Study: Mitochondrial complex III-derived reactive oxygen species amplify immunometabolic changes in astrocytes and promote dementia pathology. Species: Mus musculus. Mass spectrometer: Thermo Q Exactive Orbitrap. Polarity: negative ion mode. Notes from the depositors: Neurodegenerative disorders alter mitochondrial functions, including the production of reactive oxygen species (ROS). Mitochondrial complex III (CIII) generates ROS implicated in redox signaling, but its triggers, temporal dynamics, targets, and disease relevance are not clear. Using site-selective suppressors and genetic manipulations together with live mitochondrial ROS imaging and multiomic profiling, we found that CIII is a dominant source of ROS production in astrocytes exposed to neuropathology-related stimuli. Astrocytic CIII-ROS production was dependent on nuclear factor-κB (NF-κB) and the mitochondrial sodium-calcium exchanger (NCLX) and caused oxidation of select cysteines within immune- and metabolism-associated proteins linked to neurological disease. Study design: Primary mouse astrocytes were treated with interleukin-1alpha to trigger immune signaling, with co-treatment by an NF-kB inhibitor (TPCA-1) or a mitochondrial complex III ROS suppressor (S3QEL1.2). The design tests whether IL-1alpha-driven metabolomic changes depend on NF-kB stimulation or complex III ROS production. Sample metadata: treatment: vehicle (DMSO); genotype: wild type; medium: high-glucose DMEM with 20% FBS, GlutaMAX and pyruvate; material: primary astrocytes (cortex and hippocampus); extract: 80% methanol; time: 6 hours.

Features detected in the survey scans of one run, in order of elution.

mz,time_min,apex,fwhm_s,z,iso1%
98.967,14.35,5.0e4,84,-,-
376.913,14.35,4.1e4,12,-,-
386.095,14.37,8.0e4,14,2,36
178.922,14.37,7.7e4,11,-,-
286.924,14.37,5.4e4,10,-,-
96.956,14.37,5.3e4,15,-,-
96.972,14.37,4.3e4,25,-,-
238.901,14.37,4.3e4,24,-,-
163.040,14.37,4.0e4,257,-,-
136.892,14.39,1.1e5,69,-,-
267.900,14.39,6.8e4,11,-,-
96.956,14.39,3.7e4,14,-,-
176.035,14.39,3.4e4,252,-,-
134.895,14.42,3.7e5,69,-,-
324.909,14.42,2.0e5,11,-,-
300.950,14.42,1.6e5,24,2,21
442.017,14.42,1.4e5,18,-,-
246.932,14.42,7.7e4,10,-,-
342.920,14.42,7.7e4,10,-,-
624.889,14.42,6.8e4,25,-,-
187.025,14.42,5.6e4,13,-,-
270.948,14.42,4.8e4,19,-,-
115.051,14.42,4.6e4,267,-,-
101.036,14.42,3.4e4,257,-,-
252.960,14.44,3.3e5,16,2,16
402.994,14.44,3.0e5,15,1,11
275.016,14.44,5.3e4,38,-,-
344.877,14.44,5.1e4,13,-,-
306.899,14.44,4.8e4,10,-,-
194.891,14.44,4.3e4,15,-,-
264.906,14.44,3.9e4,10,-,-
161.036,14.44,3.8e4,294,-,-
773.196,14.44,3.6e4,11,-,-
282.971,14.46,1.8e5,15,-,-
700.880,14.46,1.7e5,15,1,25
96.957,14.46,9.1e4,5,-,-
586.933,14.46,5.5e4,22,-,-
194.855,14.46,5.4e4,9,-,-
135.031,14.46,5.0e4,91,-,-
504.929,14.46,4.2e4,13,-,-
820.825,14.46,4.2e4,14,-,-
798.850,14.46,4.0e4,14,-,-
434.834,14.46,3.9e4,9,-,-
368.968,14.46,3.4e4,11,-,-
236.884,14.46,3.4e4,13,-,-
322.967,14.46,3.3e4,17,-,-
145.087,14.46,3.3e4,187,-,-
602.903,14.48,2.5e5,16,1,25
178.950,14.48,1.7e5,18,1,13
314.875,14.48,1.5e5,11,-,-
218.905,14.48,1.2e5,16,-,-
269.950,14.48,8.4e4,16,-,-
412.840,14.48,6.6e4,10,-,-
151.051,14.48,6.3e4,292,-,-
274.964,14.48,5.2e4,19,-,-
79.957,14.48,3.9e4,15,-,-
178.912,14.48,3.3e4,10,-,-
176.917,14.50,3.8e5,11,-,-
97.959,14.50,1.8e5,14,-,-
336.858,14.50,1.4e5,11,-,-
314.864,14.50,1.3e5,10,1,18
276.842,14.50,1.2e5,9,-,-
259.839,14.50,1.2e5,11,-,-
254.894,14.50,1.1e5,13,-,-
141.019,14.50,9.3e4,8,-,-
102.056,14.50,8.9e4,298,-,-
232.883,14.50,7.5e4,15,-,-
238.972,14.50,7.3e4,16,-,-
276.918,14.50,7.0e4,14,-,-
198.927,14.50,5.8e4,11,-,-
167.035,14.50,5.5e4,285,-,-
722.860,14.50,4.8e4,19,-,-
197.922,14.50,3.4e4,8,-,-
236.893,14.50,3.3e4,19,-,-
118.942,14.52,1.2e5,16,-,-
412.850,14.52,9.9e4,14,-,-
197.885,14.52,7.9e4,18,-,-
175.937,14.52,7.7e4,23,-,-
178.964,14.52,5.5e4,18,-,-
434.822,14.52,3.8e4,5,-,-
116.934,14.52,3.6e4,201,-,-
276.927,14.54,1.1e5,24,-,-
299.955,14.54,5.1e4,16,-,-
298.953,14.54,3.7e4,9,-,-
252.915,14.56,1.5e5,23,-,-
336.867,14.56,7.7e4,22,-,-
260.953,14.56,4.6e4,19,-,-
294.862,14.56,3.3e4,15,-,-
216.918,14.58,2.9e5,25,-,-
254.904,14.58,2.7e5,24,-,-
218.944,14.58,1.2e5,22,-,-
270.925,14.60,1.8e5,25,-,-
272.914,14.60,1.3e5,24,-,-
412.861,14.60,6.1e4,24,-,-
82.041,14.60,5.1e4,293,-,-
404.043,14.60,3.7e4,23,-,-
94.981,14.63,1.0e5,294,-,-
359.002,14.63,8.6e4,10,-,-
200.986,14.65,2.4e5,16,-,-
298.909,14.65,4.7e4,27,-,-
251.469,14.67,4.3e5,17,2,19
156.912,14.67,1.3e5,9,-,-
254.991,14.67,4.7e4,13,-,-
373.971,14.67,3.9e4,27,-,-
312.942,14.67,3.6e4,20,-,-
282.479,14.69,2.4e5,15,-,-
300.458,14.69,2.0e5,17,2,23
601.922,14.69,1.4e5,14,-,-
699.899,14.69,6.8e4,15,-,-
585.949,14.69,5.5e4,15,-,-
274.472,14.69,5.4e4,18,-,-
200.961,14.69,4.0e4,64,-,-
301.457,14.69,3.4e4,13,-,-
563.967,14.71,4.4e5,17,1,22
402.010,14.71,1.1e5,17,-,-
260.474,14.71,4.8e4,13,-,-
282.981,14.71,3.5e4,18,-,-
363.034,14.73,5.1e4,15,-,-
269.458,14.73,4.6e4,18,-,-
290.968,14.73,4.5e4,18,-,-
96.973,14.73,3.7e4,33,-,-
371.974,14.75,7.8e4,22,-,-
169.999,14.75,5.3e4,20,-,-
623.905,14.75,4.9e4,15,-,-
252.469,14.75,3.9e4,14,-,-
293.997,14.77,2.2e5,19,-,-
184.954,14.77,1.4e5,18,-,-
290.945,14.77,1.0e5,19,-,-
114.936,14.77,6.2e4,225,-,-
217.016,14.77,5.9e4,18,-,-
255.000,14.77,5.9e4,18,-,-
312.963,14.77,3.6e4,13,-,-
372.970,14.80,2.8e5,23,-,-
310.966,14.80,2.0e5,19,-,-
229.020,14.80,5.6e4,18,-,-
213.001,14.80,5.5e4,18,-,-
355.000,14.80,4.3e4,19,-,-
408.955,14.80,3.9e4,14,-,-
310.978,14.82,9.2e4,18,-,-
191.005,14.82,8.1e4,23,-,-
191.088,14.82,7.9e4,14,-,-
392.956,14.82,3.9e4,18,-,-
191.027,14.84,2.9e5,32,-,-
191.031,14.84,1.5e5,23,-,-
408.943,14.84,1.1e5,17,1,18
332.948,14.84,9.6e4,23,-,-
506.919,14.84,4.3e4,20,-,-
450.948,14.84,4.1e4,19,-,-
430.924,14.86,5.8e4,23,-,-
458.948,14.86,3.7e4,33,-,-
311.967,14.86,3.5e4,18,-,-
191.003,14.88,6.0e4,24,-,-
190.952,14.88,5.6e4,8,-,-
191.039,14.88,4.2e4,17,-,-
96.966,14.88,3.6e4,33,-,-
187.097,14.90,5.9e4,280,-,-
85.029,14.92,3.2e5,19,-,-
203.029,14.92,8.9e4,271,-,-
374.914,14.92,3.5e4,50,-,-
268.997,14.94,8.8e4,19,-,-
412.882,14.94,7.2e4,41,-,-
258.926,14.94,4.4e4,58,-,-
217.003,14.97,8.1e4,39,-,-
360.970,14.97,3.9e4,57,-,-
412.869,14.99,1.4e5,49,-,-
225.999,15.01,5.7e4,19,-,-
156.998,15.01,5.3e4,280,-,-
434.864,15.01,4.8e4,32,-,-
532.828,15.01,3.3e4,33,-,-
205.035,15.03,8.2e4,19,-,-
368.999,15.03,6.6e4,27,-,-
456.833,15.03,3.7e4,53,-,-
278.934,15.03,3.4e4,60,-,-
304.060,15.05,3.9e4,19,-,-
314.905,15.07,2.1e5,83,-,-
260.963,15.07,1.5e5,53,-,-
292.923,15.07,1.0e5,60,-,-
175.025,15.07,9.9e4,15,-,-
434.851,15.07,9.4e4,74,-,-
334.879,15.07,4.7e4,52,-,-
418.877,15.07,4.4e4,40,-,-
380.922,15.07,4.3e4,39,-,-
232.902,15.07,3.4e4,77,-,-
156.912,15.14,1.0e5,9,-,-
204.026,15.14,4.2e4,195,-,-
276.937,15.16,2.1e5,59,-,-
178.960,15.16,1.3e5,60,-,-
336.887,15.16,1.0e5,74,-,-
276.895,15.16,4.7e4,75,-,-
356.861,15.16,3.9e4,73,-,-
238.910,15.16,3.3e4,43,-,-
176.936,15.18,4.3e5,83,-,-
422.087,15.18,3.1e5,14,1,17
244.997,15.18,1.0e5,17,-,-
358.927,15.18,3.3e4,41,-,-
238.981,15.20,3.0e5,65,-,-
432.970,15.20,8.7e4,16,-,-
298.931,15.20,8.2e4,50,-,-
215.981,15.20,5.8e4,13,-,-
320.971,15.20,5.4e4,49,-,-
